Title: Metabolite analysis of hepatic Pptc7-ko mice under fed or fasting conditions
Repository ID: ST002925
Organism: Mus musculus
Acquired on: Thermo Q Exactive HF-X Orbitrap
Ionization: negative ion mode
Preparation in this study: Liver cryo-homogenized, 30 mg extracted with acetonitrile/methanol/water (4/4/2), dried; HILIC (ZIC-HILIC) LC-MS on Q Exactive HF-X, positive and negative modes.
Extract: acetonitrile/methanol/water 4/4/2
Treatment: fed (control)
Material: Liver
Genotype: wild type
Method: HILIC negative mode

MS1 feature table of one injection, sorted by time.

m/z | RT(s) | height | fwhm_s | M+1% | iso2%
439.158 | 57 | 8.7e5 | 4 | - | -
240.884 | 57 | 8.3e5 | 4 | - | -
126.986 | 57 | 7.5e5 | 6 | - | -
97.028 | 57 | 7.2e5 | 4 | - | -
418.967 | 57 | 7.0e5 | 3 | - | -
133.065 | 57 | 6.4e5 | 5 | - | -
371.243 | 57 | 6.4e5 | 9 | - | -
298.396 | 57 | 6.0e5 | 3 | - | -
399.057 | 57 | 5.9e5 | 6 | - | -
339.090 | 58 | 3.3e6 | 4 | 20 | -
336.909 | 58 | 3.0e6 | 15 | 17 | 9
336.963 | 58 | 2.5e6 | 4 | - | -
417.068 | 58 | 2.1e6 | 6 | 18 | -
308.011 | 58 | 1.9e6 | 3 | - | -
531.300 | 58 | 1.7e6 | 18 | 33 | -
553.374 | 58 | 1.3e6 | 4 | 41 | -
194.939 | 58 | 1.2e6 | 5 | - | -
255.960 | 58 | 1.1e6 | 4 | - | -
279.124 | 58 | 1.1e6 | 3 | - | -
243.179 | 58 | 1.1e6 | 14 | - | -
581.406 | 58 | 1.0e6 | 4 | - | -
217.878 | 58 | 9.9e5 | 5 | - | -
358.892 | 58 | 8.4e5 | 4 | - | -
212.908 | 58 | 8.0e5 | 4 | - | -
414.073 | 58 | 7.4e5 | 4 | - | -
256.958 | 58 | 7.0e5 | 7 | - | -
496.836 | 58 | 6.7e5 | 5 | - | -
405.264 | 58 | 6.3e5 | 18 | - | -
411.127 | 58 | 6.2e5 | 4 | - | -
433.186 | 58 | 6.2e5 | 5 | - | -
414.887 | 58 | 2.4e6 | 54 | 21 | 16
156.963 | 58 | 1.2e6 | 7 | - | -
126.952 | 58 | 9.4e5 | 4 | - | -
157.871 | 58 | 8.0e5 | 19 | - | -
287.994 | 58 | 7.7e5 | 10 | - | -
314.982 | 58 | 7.6e5 | 8 | - | -
96.959 | 59 | 2.8e6 | 7 | - | -
296.802 | 59 | 1.9e6 | 3 | - | -
335.023 | 59 | 1.5e6 | 5 | - | -
155.873 | 59 | 1.4e6 | 21 | - | -
